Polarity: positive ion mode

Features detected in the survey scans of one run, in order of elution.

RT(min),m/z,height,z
18.05,153.004,1.4e1,-
18.05,114.973,7.4e1,-
18.05,133.974,1.5e1,-
18.05,125.472,1.5e1,-
18.06,171.994,4.9e1,-
18.07,193.919,6.8e1,-
18.08,165.448,3.6e1,-
18.09,126.969,2.6e1,-
18.09,100.513,1.4e1,-
18.09,398.749,1.3e1,-
18.10,293.841,3.5e1,-
18.10,310.843,3.1e1,-
18.11,363.772,3.3e1,-
18.11,169.976,2.8e1,-
18.11,262.849,1.5e1,-
18.12,142.964,7.0e1,-
18.12,115.971,3.9e1,-
18.13,193.921,6.3e1,-
18.13,259.884,3.4e1,-
18.13,338.835,3.4e1,-
18.15,408.766,4.2e1,-
18.15,303.875,2.7e1,-
18.15,184.979,2.4e1,-
18.16,102.020,1.4e1,-
18.16,100.515,1.7e1,-
18.17,149.951,1.3e1,-
18.18,263.861,4.1e1,-
18.18,145.935,3.5e1,-
18.18,112.019,1.4e1,-
18.19,117.942,2.6e1,-
18.20,193.917,6.4e1,-
18.20,145.967,1.2e1,-
18.21,184.989,2.1e1,-
18.21,336.857,1.2e1,-
18.21,143.961,4.6e1,-
18.21,275.883,1.9e1,-
18.22,480.687,1.4e1,-
18.23,277.858,1.3e1,-
18.24,185.964,1.2e1,-
18.25,414.717,2.3e1,-
18.25,140.959,2.3e1,-
18.26,193.922,6.3e1,-
18.26,184.980,2.0e1,-
18.27,363.773,2.7e1,-
18.27,415.735,1.4e1,-
18.28,140.991,1.8e1,-
18.28,303.878,1.8e1,-
18.29,139.967,5.7e1,-
18.30,143.965,5.0e1,-
18.31,334.856,2.3e1,-
18.32,159.967,3.8e1,-
18.32,112.965,2.2e1,-
18.33,338.837,2.6e1,-
18.34,140.963,2.7e1,-
18.34,235.868,1.6e1,-
18.35,156.970,1.4e1,-
18.36,158.005,1.8e1,-
18.38,259.875,2.2e1,-
18.38,145.932,2.7e1,-
18.40,111.030,1.3e1,-
18.41,139.964,4.7e1,-
18.41,234.949,1.9e1,-
18.41,158.009,1.5e1,-
18.42,182.982,4.3e1,-
18.43,142.966,4.7e1,-
18.43,145.937,3.3e1,-
18.43,139.968,5.6e1,-
18.45,115.967,1.6e1,-
18.45,131.937,1.2e1,-
18.46,258.877,6.5e1,-
18.47,263.858,3.4e1,-
18.47,102.018,1.3e1,-
18.49,186.958,4.4e1,-
18.49,408.774,1.9e1,-
18.52,143.963,4.6e1,-
18.53,246.858,3.9e1,-
18.53,117.941,3.6e1,-
18.54,114.969,2.4e1,-
18.54,115.970,1.6e1,-
18.54,310.828,1.3e1,-
18.56,114.978,2.5e1,-
18.57,159.969,2.8e1,-
18.57,146.944,1.9e1,-
18.58,235.866,1.4e1,-
18.61,111.971,1.3e1,-
18.65,241.885,1.8e1,-
18.65,143.961,4.5e1,-
18.66,114.972,2.9e1,-
18.68,107.955,2.1e1,-
18.69,186.960,3.1e1,-
18.71,145.933,3.9e1,-
18.71,182.978,2.8e1,-
18.72,143.964,4.8e1,-
18.72,156.974,1.3e1,-
18.74,163.941,2.5e1,-
18.74,111.975,1.8e1,-
18.75,107.957,2.5e1,-
18.75,235.870,1.2e1,-
18.76,142.967,3.6e1,-
18.76,246.859,2.7e1,-
18.76,154.969,1.7e1,-
18.77,130.969,6.1e1,-
18.77,100.936,1.8e1,-
18.77,163.936,1.3e1,-
18.78,146.940,2.6e1,-
18.81,145.939,4.2e1,-
18.81,186.960,3.4e1,-
18.82,117.941,3.7e1,-
18.84,130.972,4.9e1,-
18.84,114.973,1.7e1,-
18.87,142.964,2.7e1,-
18.89,241.882,1.7e1,-
18.91,107.954,2.1e1,-
18.93,117.938,4.6e1,-
18.94,163.946,1.7e1,-
18.95,262.863,1.8e1,-
18.96,139.968,3.5e1,-
18.99,241.876,1.2e1,-
19.04,159.972,1.7e1,-
19.05,100.939,2.2e1,-
19.09,258.885,1.8e1,-
19.09,114.967,1.7e1,-
19.11,143.963,4.7e1,-
19.11,145.938,4.3e1,-
19.19,186.958,2.4e1,-
19.19,159.970,1.9e1,-
19.20,135.950,4.5e1,-
19.20,258.879,2.2e1,-
19.22,159.959,1.9e1,-
19.25,146.943,3.0e1,-
19.25,408.772,1.5e1,-
19.26,163.945,2.1e1,-
19.26,158.002,1.4e1,-
19.27,100.941,1.8e1,-
19.30,186.956,2.6e1,-
19.31,107.957,2.3e1,-
19.36,100.937,1.8e1,-
19.36,163.938,1.7e1,-
19.36,182.970,1.5e1,-
